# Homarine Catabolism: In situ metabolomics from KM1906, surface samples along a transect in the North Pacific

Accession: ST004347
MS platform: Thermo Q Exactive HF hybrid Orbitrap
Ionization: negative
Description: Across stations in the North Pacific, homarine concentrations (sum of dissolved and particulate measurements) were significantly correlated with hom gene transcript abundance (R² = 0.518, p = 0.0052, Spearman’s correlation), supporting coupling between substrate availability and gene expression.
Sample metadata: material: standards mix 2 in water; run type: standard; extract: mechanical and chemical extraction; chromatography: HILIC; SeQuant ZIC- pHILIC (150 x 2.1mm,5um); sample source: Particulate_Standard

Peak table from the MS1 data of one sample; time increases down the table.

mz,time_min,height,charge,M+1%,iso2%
227.057,20.86,1.1e5,-,-,-
192.911,20.86,7.2e4,-,-,-
392.863,20.86,6.7e4,-,-,-
210.931,20.86,6.4e4,-,-,-
61.027,20.86,4.9e4,-,-,-
204.913,20.87,6.4e4,-,-,-
186.933,20.87,6.3e4,-,-,-
340.930,20.87,5.7e4,-,-,-
175.062,20.89,3.1e5,-,-,-
228.088,20.89,1.0e5,-,-,-
184.062,20.89,9.9e4,-,-,-
211.912,20.89,9.3e4,-,-,-
156.056,20.89,9.2e4,-,-,-
200.057,20.89,8.5e4,-,-,-
158.035,20.89,8.3e4,-,-,-
141.029,20.89,7.4e4,-,-,-
158.016,20.89,7.4e4,-,-,-
176.928,20.89,7.0e4,-,-,-
153.030,20.89,5.1e4,-,-,-
61.017,20.90,1.5e5,-,-,-
188.057,20.90,1.1e5,-,-,-
165.077,20.90,1.0e5,-,-,-
178.061,20.90,9.7e4,-,-,-
133.059,20.90,8.8e4,-,-,-
212.239,20.90,6.6e4,-,-,-
157.086,20.92,6.4e4,-,-,-
227.201,20.92,5.6e4,-,-,-
192.023,20.92,5.4e4,-,-,-
66.008,20.94,3.3e5,-,-,-
141.000,20.94,2.2e5,-,-,-
61.115,20.94,1.6e5,-,-,-
211.277,20.94,1.1e5,-,-,-
162.030,20.94,6.9e4,-,-,-
154.061,20.94,6.5e4,-,-,-
325.184,20.94,6.4e4,-,-,-
111.008,20.95,6.6e4,-,-,-
262.907,20.95,5.0e4,-,-,-
212.017,20.97,1.1e5,-,-,-
128.034,20.97,7.4e4,-,-,-
484.880,20.97,5.8e4,-,-,-
78.958,20.97,4.9e4,-,-,-
93.017,20.98,5.6e4,-,-,-
122.966,21.00,2.7e5,-,-,-
108.055,21.00,1.1e5,-,-,-
156.907,21.00,9.3e4,-,-,-
273.883,21.00,7.0e4,-,-,-
114.935,21.00,6.9e4,-,-,-
129.018,21.00,6.7e4,-,-,-
180.077,21.00,5.9e4,-,-,-
63.961,21.00,5.5e4,-,-,-
79.029,21.00,4.8e4,-,-,-
112.039,21.01,5.4e4,-,-,-
558.799,21.03,5.0e4,-,-,-
154.959,21.03,4.8e4,-,-,-
162.078,21.03,4.7e4,-,-,-
61.017,21.08,2.0e5,-,-,-
211.911,21.08,1.2e5,-,-,-
212.235,21.08,7.6e4,-,-,-
237.124,21.08,6.6e4,-,-,-
392.863,21.08,6.5e4,-,-,-
220.936,21.08,5.8e4,-,-,-
118.941,21.08,5.3e4,-,-,-
123.901,21.11,6.4e4,-,-,-
206.949,21.11,5.6e4,-,-,-
312.899,21.12,1.1e5,-,-,-
186.933,21.12,8.2e4,-,-,-
200.057,21.12,6.1e4,-,-,-
156.056,21.15,7.9e4,-,-,-
102.055,21.15,5.3e4,-,-,-
124.000,21.15,4.6e4,-,-,-
122.035,21.17,3.6e5,-,-,-
212.019,21.17,9.8e4,-,-,-
170.027,21.17,5.2e4,-,-,-
498.831,21.18,8.9e4,-,-,-
273.883,21.18,7.1e4,-,-,-
203.093,21.18,5.4e4,-,-,-
216.921,21.20,8.7e4,-,-,-
146.024,21.20,6.7e4,-,-,-
222.926,21.20,6.6e4,-,-,-
185.082,21.20,6.1e4,-,-,-
268.924,21.20,5.7e4,-,-,-
101.060,21.22,3.2e5,-,-,-
335.902,21.22,9.2e4,-,-,-
536.816,21.22,6.4e4,-,-,-
371.868,21.22,5.3e4,-,-,-
192.911,21.22,5.3e4,-,-,-
418.847,21.22,5.2e4,-,-,-
112.039,21.22,5.0e4,-,-,-
165.040,21.23,6.4e4,-,-,-
114.935,21.23,6.0e4,-,-,-
94.040,21.23,4.7e4,-,-,-
311.169,21.25,8.0e4,-,-,-
200.094,21.25,5.1e4,-,-,-
214.081,21.26,3.8e5,-,-,-
210.931,21.26,7.4e4,-,-,-
173.961,21.26,6.1e4,-,-,-
161.082,21.26,6.0e4,-,-,-
360.888,21.26,5.9e4,-,-,-
191.093,21.26,5.4e4,-,-,-
328.925,21.28,6.6e4,-,-,-
